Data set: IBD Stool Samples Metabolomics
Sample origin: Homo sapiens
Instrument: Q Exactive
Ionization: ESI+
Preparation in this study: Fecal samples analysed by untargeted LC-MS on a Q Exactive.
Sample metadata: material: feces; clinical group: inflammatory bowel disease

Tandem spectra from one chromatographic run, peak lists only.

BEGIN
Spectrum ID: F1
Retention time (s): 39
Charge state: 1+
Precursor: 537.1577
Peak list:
(219.0201 2);
(236.0466 86);
(237.0505 7);
(238.0419 2);
(280.0728 100);
(281.0763 10);
(282.0675 2)
END

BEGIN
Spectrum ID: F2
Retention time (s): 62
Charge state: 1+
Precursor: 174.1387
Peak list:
(55.0183 4);
(95.0855 3);
(96.0889 6);
(110.1046 4);
(120.0891 9);
(137.0965 4);
(138.0998 38);
(139.1035 3);
(154.1228 4);
(155.1261 100);
(156.1100 5);
(156.1290 8);
(174.1389 6)
END

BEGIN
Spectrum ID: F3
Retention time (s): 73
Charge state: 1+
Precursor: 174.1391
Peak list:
(55.0184 3);
(56.0217 2);
(95.0856 2);
(96.0890 5);
(110.1048 3);
(120.0892 8);
(125.0028 2);
(137.0965 3);
(138.0999 37);
(139.1029 3);
(154.1230 4);
(155.1262 100);
(156.1102 5);
(156.1297 7);
(174.1389 7)
END

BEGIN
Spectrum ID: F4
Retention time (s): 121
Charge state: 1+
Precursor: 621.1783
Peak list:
(261.0313 3);
(278.0573 100);
(279.0605 8);
(280.0524 2);
(322.0836 64);
(323.0865 12);
(374.1606 2);
(387.1187 2);
(497.4226 2)
END

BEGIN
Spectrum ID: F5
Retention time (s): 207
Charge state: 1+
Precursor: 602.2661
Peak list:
(64.9831 2);
(79.0417 3);
(88.9533 3);
(123.1337 2);
(126.0917 2);
(139.8272 2);
(159.0919 3);
(168.1021 4);
(180.1023 100);
(195.0395 2);
(198.0225 6);
(202.1344 10);
(218.1053 10);
(244.1209 7);
(261.1478 6);
(318.6913 3);
(459.1676 3);
(477.1809 6);
(528.1743 3)
END

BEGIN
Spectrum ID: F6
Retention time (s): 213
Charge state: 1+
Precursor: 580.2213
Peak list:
(146.0581 17);
(180.1022 10);
(202.0845 100);
(203.0880 10);
(261.0309 6);
(278.0570 10);
(281.1635 3);
(289.1292 3);
(325.1526 50);
(326.1560 10)
END

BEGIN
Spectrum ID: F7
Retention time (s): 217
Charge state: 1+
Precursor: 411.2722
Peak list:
(53.0324 4);
(54.9279 4);
(60.9398 4);
(73.0045 4);
(95.0491 5);
(107.0855 5);
(215.1732 5);
(217.0443 4);
(236.8763 5);
(288.1234 11);
(312.9530 5);
(316.2664 5);
(351.2509 10);
(360.9180 5);
(368.9208 6);
(411.2719 100)
END

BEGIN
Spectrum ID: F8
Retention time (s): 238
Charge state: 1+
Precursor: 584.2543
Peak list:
(53.9022 6);
(80.0492 7);
(91.8895 7);
(137.0719 7);
(180.1024 17);
(216.0603 6);
(230.1293 35);
(242.1292 9);
(250.1867 7);
(260.1397 25);
(301.1430 8);
(302.1501 100);
(303.1582 47);
(304.1614 11);
(315.3136 7);
(317.3576 7)
END

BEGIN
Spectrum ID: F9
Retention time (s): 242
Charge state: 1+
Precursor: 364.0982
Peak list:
(94.0264 3);
(95.0343 100);
(96.0377 4);
(127.0244 11);
(182.0342 5);
(204.0458 90);
(205.0541 42);
(206.0570 3);
(364.0980 15)
END

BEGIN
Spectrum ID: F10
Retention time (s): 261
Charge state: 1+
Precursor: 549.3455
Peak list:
(132.0813 2);
(134.0968 20);
(135.1002 2);
(180.1023 100);
(181.1056 12);
(257.1650 31);
(258.1683 5);
(305.1866 3)
END

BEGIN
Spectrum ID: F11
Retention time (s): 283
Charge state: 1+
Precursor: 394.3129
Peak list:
(96.0444 6);
(126.0529 100);
(127.0560 8);
(149.0238 3);
(268.2639 32);
(269.2674 14);
(290.2457 63);
(291.2488 25);
(292.2529 4);
(310.2623 2);
(311.2652 5);
(335.3036 69);
(336.3069 39);
(337.3108 3);
(357.2713 3);
(394.3130 74)
END

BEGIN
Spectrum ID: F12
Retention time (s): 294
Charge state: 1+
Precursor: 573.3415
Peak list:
(80.9480 2);
(146.0580 17);
(148.0736 23);
(149.0769 2);
(169.1016 2);
(202.0844 100);
(203.0877 9);
(215.8266 2);
(281.1623 4);
(282.1657 2);
(315.1683 51);
(316.1719 10);
(327.1682 27);
(328.1724 3);
(401.7373 2);
(437.2639 25);
(438.2381 2);
(438.2682 6);
(573.3404 5)
END
